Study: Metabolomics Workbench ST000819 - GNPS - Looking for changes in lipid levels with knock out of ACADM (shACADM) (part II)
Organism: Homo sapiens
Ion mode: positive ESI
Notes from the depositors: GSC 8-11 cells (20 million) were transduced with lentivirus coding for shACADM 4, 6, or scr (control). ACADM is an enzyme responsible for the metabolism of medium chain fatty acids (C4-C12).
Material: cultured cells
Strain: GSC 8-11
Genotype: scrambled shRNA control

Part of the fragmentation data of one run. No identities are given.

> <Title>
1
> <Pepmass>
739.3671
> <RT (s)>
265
59.063 6
184.073 4
285.245 2
287.250 2
311.260 5
312.277 3
314.263 2
335.299 1
336.341 1
338.343 3
339.280 3
339.343 1
401.327 7
401.340 1
402.252 1
402.318 11
402.335 3
722.623 4
739.368 100
END

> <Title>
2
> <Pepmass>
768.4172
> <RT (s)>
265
88.111 18
184.074 26
310.237 5
339.338 11
341.313 6
362.271 3
394.251 5
394.277 8
395.251 3
395.268 14
428.243 5
429.243 14
430.243 26
430.366 8
431.230 10
431.244 20
431.352 3
437.318 5
579.526 14
585.474 4
596.495 4
600.032 6
627.518 25
627.551 6
653.551 10
732.441 6
751.566 8
768.410 100
END

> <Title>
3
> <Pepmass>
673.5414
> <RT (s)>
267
184.072 100
301.288 6
319.303 12
335.220 2
336.118 5
336.266 3
336.324 47
338.342 27
638.609 6
639.601 4
639.627 6
656.626 7
656.660 4
671.375 4
END

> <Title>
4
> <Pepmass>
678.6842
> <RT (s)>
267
303.306 2
304.307 5
305.310 5
321.315 4
322.318 11
323.322 12
324.324 4
338.341 38
339.345 100
340.348 100
341.351 37
678.683 58
END

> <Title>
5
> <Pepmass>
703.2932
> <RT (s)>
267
184.071 5
184.084 1
321.308 1
338.337 3
364.800 4
365.303 11
365.320 8
365.793 1
365.814 5
391.266 4
421.151 5
533.450 7
533.960 2
533.977 2
534.475 25
703.294 100
END

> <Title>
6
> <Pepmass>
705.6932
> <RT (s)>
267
321.314 3
333.319 3
335.296 4
336.326 5
338.342 16
350.342 100
352.314 4
368.356 5
370.330 3
670.662 2
687.675 74
705.691 21
END

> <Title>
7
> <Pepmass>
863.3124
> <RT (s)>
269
357.314 47
525.981 100
526.484 5
694.649 97
695.150 7
863.316 85
END

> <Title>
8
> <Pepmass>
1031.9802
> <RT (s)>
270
357.313 17
525.982 68
526.479 5
579.527 7
694.477 3
694.534 3
694.646 100
695.148 7
863.315 71
863.810 4
863.836 2
1014.836 7
1014.871 2
1031.981 46
END

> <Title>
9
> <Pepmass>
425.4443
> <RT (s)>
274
88.077 9
88.113 100
350.345 3
408.334 2
425.444 35
END

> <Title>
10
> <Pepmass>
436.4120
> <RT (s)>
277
57.073 3
71.088 6
85.102 2
98.976 3
113.131 2
127.149 5
149.023 57
167.034 11
261.148 2
275.165 6
279.157 9
293.178 4
374.273 10
376.288 100
391.286 52
394.300 3
401.381 4
418.404 4
419.315 56
419.389 32
436.416 55
END

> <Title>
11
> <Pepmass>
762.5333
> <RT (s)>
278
184.073 2
285.243 6
311.258 100
337.274 99
363.290 5
425.327 4
573.488 5
709.482 2
727.491 11
745.500 51
762.529 71
END

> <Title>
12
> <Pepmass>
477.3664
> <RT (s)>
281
59.064 35
140.105 1
250.177 1
348.180 1
357.307 1
373.341 1
375.326 12
376.288 4
389.345 1
399.326 1
399.362 1
417.333 6
435.346 6
436.310 10
441.372 1
445.368 1
449.364 3
460.271 2
460.292 4
477.369 100
END
